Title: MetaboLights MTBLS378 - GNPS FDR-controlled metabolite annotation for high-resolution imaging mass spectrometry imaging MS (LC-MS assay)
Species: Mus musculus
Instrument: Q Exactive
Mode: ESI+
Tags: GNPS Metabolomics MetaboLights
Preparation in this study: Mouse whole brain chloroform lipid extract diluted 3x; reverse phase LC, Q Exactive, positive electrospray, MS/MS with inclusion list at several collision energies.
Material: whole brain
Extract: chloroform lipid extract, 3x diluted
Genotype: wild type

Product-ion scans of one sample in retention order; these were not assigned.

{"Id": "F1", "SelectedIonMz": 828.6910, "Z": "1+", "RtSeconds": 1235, "mz": [184.073,632.626,650.643,668.655,689.635], "i": [100,10,31,15,7]}

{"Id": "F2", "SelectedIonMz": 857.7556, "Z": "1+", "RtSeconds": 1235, "mz": [184.073,185.077,264.268,265.272,282.279,614.623,615.626,616.639,632.634,633.638,677.663,695.675,794.687,795.691], "i": [79,10,70,5,4,40,6,4,100,15,24,11,96,15]}

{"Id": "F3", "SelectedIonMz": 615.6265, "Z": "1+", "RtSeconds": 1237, "mz": [264.269,265.272,615.627], "i": [100,75,27]}

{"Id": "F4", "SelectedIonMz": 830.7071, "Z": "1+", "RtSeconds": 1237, "mz": [184.073,185.077,355.070,634.641,650.644,651.649,652.651,668.655,669.659,670.662], "i": [56,5,12,5,12,26,100,6,15,54]}

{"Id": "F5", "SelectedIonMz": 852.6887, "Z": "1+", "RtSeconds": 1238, "mz": [184.073,425.399,711.629,852.688], "i": [35,6,22,100]}

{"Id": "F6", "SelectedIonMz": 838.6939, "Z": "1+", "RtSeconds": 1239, "mz": [184.073,264.269,282.279,290.284,292.299,614.623,632.634,640.639,653.545,658.650,820.691,838.695], "i": [10,100,4,4,6,16,7,12,14,24,34,5]}

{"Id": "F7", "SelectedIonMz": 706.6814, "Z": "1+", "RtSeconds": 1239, "mz": [59.061,184.073], "i": [100,38]}

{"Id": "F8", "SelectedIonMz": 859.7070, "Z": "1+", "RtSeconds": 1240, "mz": [184.073,185.077,264.269,265.272,313.274,314.277,423.383,424.387,616.628,633.637,634.641,661.614,662.617,679.677,796.694], "i": [46,6,6,5,90,56,51,64,5,8,12,15,100,4,16]}

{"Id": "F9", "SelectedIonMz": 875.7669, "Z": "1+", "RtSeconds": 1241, "mz": [184.073,650.645,668.655,669.658,690.648], "i": [8,71,100,5,32]}

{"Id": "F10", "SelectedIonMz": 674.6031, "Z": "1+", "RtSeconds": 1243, "mz": [184.073,240.269,262.252,264.269,265.272,266.284,290.284,292.300,326.286,363.290,391.321,417.336,612.607,656.631], "i": [12,4,6,100,4,5,33,4,12,5,66,34,7,14]}

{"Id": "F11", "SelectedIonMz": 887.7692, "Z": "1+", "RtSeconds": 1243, "mz": [184.073,264.269,398.398,632.634,644.634,645.635,646.648,662.644,663.649,824.698], "i": [11,25,5,16,100,6,11,86,5,63]}

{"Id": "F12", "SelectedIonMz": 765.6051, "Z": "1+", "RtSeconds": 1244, "mz": [118.123,184.074,185.077,186.078,580.540,624.507,723.850,765.609], "i": [5,100,30,29,14,14,5,13]}

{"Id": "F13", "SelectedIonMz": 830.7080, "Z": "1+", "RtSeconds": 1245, "mz": [184.073,185.077,285.242,286.246,313.274,314.277,397.368,398.371,425.399,426.402,635.595,636.601,651.647,652.651,653.654,669.657,670.663,671.665], "i": [87,5,10,6,74,47,50,53,5,7,15,100,9,10,25,5,6,15]}

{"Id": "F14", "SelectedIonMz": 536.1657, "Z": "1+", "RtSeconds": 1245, "mz": [149.045,167.056,239.095,281.050,299.062,359.029,415.037,503.108], "i": [6,12,8,14,100,10,26,26]}

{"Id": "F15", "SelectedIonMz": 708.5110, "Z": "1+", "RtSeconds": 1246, "mz": [70.953,184.073,411.346,551.329,607.391,663.454], "i": [19,15,5,22,79,100]}

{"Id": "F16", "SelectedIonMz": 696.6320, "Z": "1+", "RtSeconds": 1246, "mz": [312.271,339.288,348.293,397.367,438.376,632.634,660.654,678.669,696.634], "i": [5,6,27,7,9,46,6,100,18]}

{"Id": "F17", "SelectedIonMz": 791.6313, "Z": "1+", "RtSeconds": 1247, "mz": [184.073,185.077,605.549,606.553,650.615], "i": [100,16,7,71,4]}

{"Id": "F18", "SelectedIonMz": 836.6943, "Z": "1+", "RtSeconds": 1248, "mz": [184.073,341.305,389.305,448.354,651.534,836.695], "i": [3,2,20,5,39,100]}

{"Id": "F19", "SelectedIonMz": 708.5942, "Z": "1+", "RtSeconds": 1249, "mz": [58.996,76.022,122.027,184.074,349.346,360.256,409.331,424.361,452.356,470.366,551.326,607.391,663.454], "i": [4,74,100,5,10,11,5,49,19,51,5,22,27]}

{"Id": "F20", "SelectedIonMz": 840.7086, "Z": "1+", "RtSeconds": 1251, "mz": [184.073,284.295,302.305,368.389,634.650,635.653,652.660,653.663,655.566,660.665,678.674,822.700,840.699], "i": [21,12,8,4,100,12,72,8,31,17,13,7,5]}

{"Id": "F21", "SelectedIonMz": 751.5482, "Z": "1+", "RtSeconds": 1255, "mz": [111.899,117.959,144.937,184.074,187.978,282.279,283.282,361.272,362.277,395.749,463.287,467.778,638.082,647.246,723.860], "i": [7,7,7,26,7,100,69,12,29,8,8,9,9,9,13]}

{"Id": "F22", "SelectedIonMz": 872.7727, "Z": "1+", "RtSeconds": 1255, "mz": [184.073,185.077,186.078,264.268,629.642,647.654,687.628,809.706], "i": [100,21,7,6,5,12,9,14]}

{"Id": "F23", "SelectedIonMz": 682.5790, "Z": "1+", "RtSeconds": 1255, "mz": [76.022,122.027,284.295,398.400,444.351,646.648,664.660,682.581], "i": [30,28,7,6,10,6,100,11]}

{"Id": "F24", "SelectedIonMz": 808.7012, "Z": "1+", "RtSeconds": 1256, "mz": [164.008,184.073,264.269,265.272,266.275,630.633,648.653,767.590], "i": [11,100,40,27,7,18,7,10]}

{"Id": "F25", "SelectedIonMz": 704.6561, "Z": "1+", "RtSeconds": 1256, "mz": [184.073,185.078,313.274,315.270,321.332,340.295,357.068,389.306,392.293,563.541,606.547,686.665], "i": [100,5,64,12,6,5,6,22,18,20,13,7]}

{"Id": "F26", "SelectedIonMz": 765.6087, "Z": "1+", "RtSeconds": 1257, "mz": [86.097,104.108,184.074,185.078,186.078,251.179,264.269,282.280,283.283,385.275,386.278,464.526,580.533,622.626,623.627,624.507,624.627,644.633,713.889,723.905,765.597], "i": [7,42,100,35,28,5,8,31,19,7,20,4,5,6,6,20,43,8,5,6,23]}

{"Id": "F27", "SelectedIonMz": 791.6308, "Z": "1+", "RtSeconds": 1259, "mz": [184.073,185.077,605.551,606.554,650.640,791.640], "i": [67,12,11,100,8,5]}

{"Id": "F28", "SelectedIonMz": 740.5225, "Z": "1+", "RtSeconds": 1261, "mz": [70.909,70.914,90.092,282.279,283.282,299.063,361.274,362.278], "i": [12,15,13,100,76,8,40,41]}

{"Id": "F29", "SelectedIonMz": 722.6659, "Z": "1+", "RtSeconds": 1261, "mz": [59.061,184.073,264.270,282.279,607.557], "i": [8,35,4,100,18]}

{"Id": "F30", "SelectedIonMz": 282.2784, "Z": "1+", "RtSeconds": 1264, "mz": [50.800,66.597,70.870,72.264,72.345,75.301,93.167,177.352,207.520,210.598,212.359,225.554,282.280], "i": [15,11,13,12,60,13,13,12,14,12,15,14,100]}

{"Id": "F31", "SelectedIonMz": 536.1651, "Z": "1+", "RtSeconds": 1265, "mz": [167.056,281.052,299.062,359.031,415.037,503.108], "i": [15,14,100,8,32,24]}

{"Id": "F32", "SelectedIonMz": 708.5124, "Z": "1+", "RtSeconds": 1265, "mz": [58.066,74.061,184.074,551.326,607.392,663.454,690.667], "i": [6,4,15,21,81,100,5]}

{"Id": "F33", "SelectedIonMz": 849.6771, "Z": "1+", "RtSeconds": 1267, "mz": [184.073,185.077,186.078,849.682], "i": [89,26,18,100]}

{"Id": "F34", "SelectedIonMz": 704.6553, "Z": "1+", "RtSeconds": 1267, "mz": [165.807,184.073,188.150,313.273,357.070,392.294,401.695,420.359,421.359,454.536,563.540,606.546], "i": [4,100,4,52,7,8,5,6,8,5,25,28]}

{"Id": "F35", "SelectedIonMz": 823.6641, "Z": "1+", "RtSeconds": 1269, "mz": [164.009,264.269,265.272,282.280,292.300,293.303,631.658,642.655,643.658,645.677,661.670,780.594,823.659], "i": [2,36,18,2,8,5,2,2,15,3,8,2,100]}

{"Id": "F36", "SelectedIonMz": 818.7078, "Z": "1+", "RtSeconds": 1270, "mz": [75.045,184.073,313.274,369.336,397.368,621.618,633.582], "i": [6,34,7,5,100,77,6]}

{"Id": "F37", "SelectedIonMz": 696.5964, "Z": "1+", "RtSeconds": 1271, "mz": [76.022,118.032,122.027,312.326,440.356,458.365,660.670,661.604,678.676], "i": [22,4,19,4,5,9,6,5,100]}

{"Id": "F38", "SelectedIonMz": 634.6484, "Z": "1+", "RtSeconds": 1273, "mz": [264.268,265.272,266.277,268.300,286.311,296.330,313.272,366.374,616.638,634.645], "i": [30,39,16,95,35,15,7,13,100,88]}

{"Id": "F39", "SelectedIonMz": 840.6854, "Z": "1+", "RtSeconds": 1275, "mz": [184.073,197.081,207.998,264.269,282.279,292.297,642.656,655.566,660.665,822.719], "i": [16,6,9,64,4,5,19,100,38,24]}

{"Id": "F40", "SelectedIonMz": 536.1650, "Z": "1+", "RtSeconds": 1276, "mz": [149.045,167.055,223.064,281.051,299.062,359.029,415.036,503.105], "i": [8,12,6,15,100,13,32,31]}

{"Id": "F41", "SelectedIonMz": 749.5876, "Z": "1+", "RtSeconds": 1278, "mz": [87.092,184.073,185.077,385.274,386.276,608.569], "i": [6,100,11,7,9,45]}

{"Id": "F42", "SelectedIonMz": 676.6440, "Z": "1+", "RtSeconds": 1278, "mz": [264.269,265.272,268.300,292.300,326.286,363.290,391.320,614.622,658.645,676.641], "i": [100,5,5,9,13,5,42,6,6,18]}

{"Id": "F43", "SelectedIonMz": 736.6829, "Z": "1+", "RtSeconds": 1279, "mz": [74.097,76.022,122.027,184.073,185.077,186.078,377.377,437.363,439.378,452.393,480.387,498.398,519.441], "i": [7,35,49,100,26,11,5,6,11,21,8,22,11]}

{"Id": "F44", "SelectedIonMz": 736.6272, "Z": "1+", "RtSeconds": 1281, "mz": [58.996,76.022,122.027,184.073,185.077,186.078,360.257,377.378,437.363,439.379,452.393,470.361,480.387,498.398,519.441], "i": [5,75,100,47,12,6,10,8,5,6,38,4,16,42,6]}

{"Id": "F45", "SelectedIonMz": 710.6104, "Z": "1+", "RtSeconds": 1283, "mz": [58.996,76.022,122.027,360.257,411.343,426.377,454.371,472.382], "i": [6,100,91,7,4,13,13,31]}

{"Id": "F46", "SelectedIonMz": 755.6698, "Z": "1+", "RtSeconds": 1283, "mz": [76.022,122.027,360.257,426.378,454.371,472.382], "i": [100,76,14,28,58,93]}

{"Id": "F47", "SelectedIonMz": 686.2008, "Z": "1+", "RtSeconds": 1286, "mz": [91.058,95.087,153.826,161.131,197.082,221.085,239.095,241.093,299.063,341.022,341.303,355.070,356.071,357.068,359.030,360.028,361.028,389.305,429.089,430.089,431.087,651.532], "i": [5,6,5,5,24,6,25,7,8,5,33,35,8,41,26,16,32,16,46,44,100,6]}

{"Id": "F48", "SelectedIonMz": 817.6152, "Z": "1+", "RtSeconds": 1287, "mz": [184.073,185.077,632.568,676.668,817.611], "i": [52,4,2,13,100]}

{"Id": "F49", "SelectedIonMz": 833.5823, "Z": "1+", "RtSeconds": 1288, "mz": [184.073,185.077,239.095,299.063,300.063,355.071,356.071,411.383,412.386,636.636,648.606,833.578], "i": [100,13,7,8,4,17,14,11,10,17,8,21]}

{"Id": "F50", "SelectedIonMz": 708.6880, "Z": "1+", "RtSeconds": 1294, "mz": [70.951,70.955,74.061,184.074,395.352,551.328,607.391,645.620,663.453], "i": [10,31,4,18,19,32,87,6,100]}

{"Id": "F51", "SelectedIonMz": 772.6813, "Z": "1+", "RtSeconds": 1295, "mz": [184.073,203.179,269.226,287.237,308.295,361.273,367.321,451.415,631.566,737.639], "i": [30,17,21,26,11,25,9,100,8,4]}

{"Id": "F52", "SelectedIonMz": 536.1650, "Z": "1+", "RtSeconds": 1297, "mz": [149.045,167.056,223.064,239.095,281.051,299.062,359.027,415.037,503.108], "i": [7,13,4,7,16,100,14,36,29]}

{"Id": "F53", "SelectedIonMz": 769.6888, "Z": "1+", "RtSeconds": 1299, "mz": [76.022,90.092,118.033,122.027,136.043,184.074,341.306,342.310,360.255,440.392,458.364,463.081,468.387,486.398,628.540,686.424,723.770], "i": [86,15,30,74,7,5,9,7,7,24,4,4,69,100,93,5,4]}

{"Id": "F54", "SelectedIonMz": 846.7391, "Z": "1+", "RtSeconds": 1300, "mz": [184.073,313.273,425.399,649.649,661.612], "i": [100,14,48,46,6]}

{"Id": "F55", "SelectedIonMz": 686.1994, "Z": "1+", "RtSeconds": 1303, "mz": [71.932,71.936,167.055,225.044,239.096,299.061,311.293,341.305,355.071,356.069,357.068,359.029,361.026,429.089,430.090,431.088,552.266,594.188,597.934,600.161,650.621,651.529], "i": [11,10,7,7,24,6,7,28,40,9,27,27,34,48,40,100,5,6,5,5,9,5]}

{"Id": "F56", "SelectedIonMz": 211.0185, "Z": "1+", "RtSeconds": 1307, "mz": [72.028,112.935,173.003,211.019], "i": [25,4,73,100]}

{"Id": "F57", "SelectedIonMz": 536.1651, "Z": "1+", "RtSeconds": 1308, "mz": [149.045,167.055,239.096,281.051,299.062,359.028,415.036,503.108], "i": [7,15,7,15,100,12,31,20]}

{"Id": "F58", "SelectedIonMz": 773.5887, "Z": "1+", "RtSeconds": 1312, "mz": [80.949,184.073,185.076,282.280,283.283,308.295,309.298,337.330,339.292,340.294,367.321,368.323,394.342,436.464,723.783], "i": [26,100,10,11,26,95,94,9,20,22,73,92,13,6,10]}

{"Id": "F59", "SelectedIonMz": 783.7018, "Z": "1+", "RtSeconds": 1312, "mz": [72.025,76.022,122.027,184.073,185.077,360.257,454.413,472.382,482.402,500.414], "i": [7,82,70,100,13,12,18,9,40,77]}

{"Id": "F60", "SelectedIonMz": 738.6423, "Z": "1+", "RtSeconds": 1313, "mz": [58.996,76.022,122.027,360.257,454.410,482.402,500.414], "i": [5,100,95,6,11,11,28]}
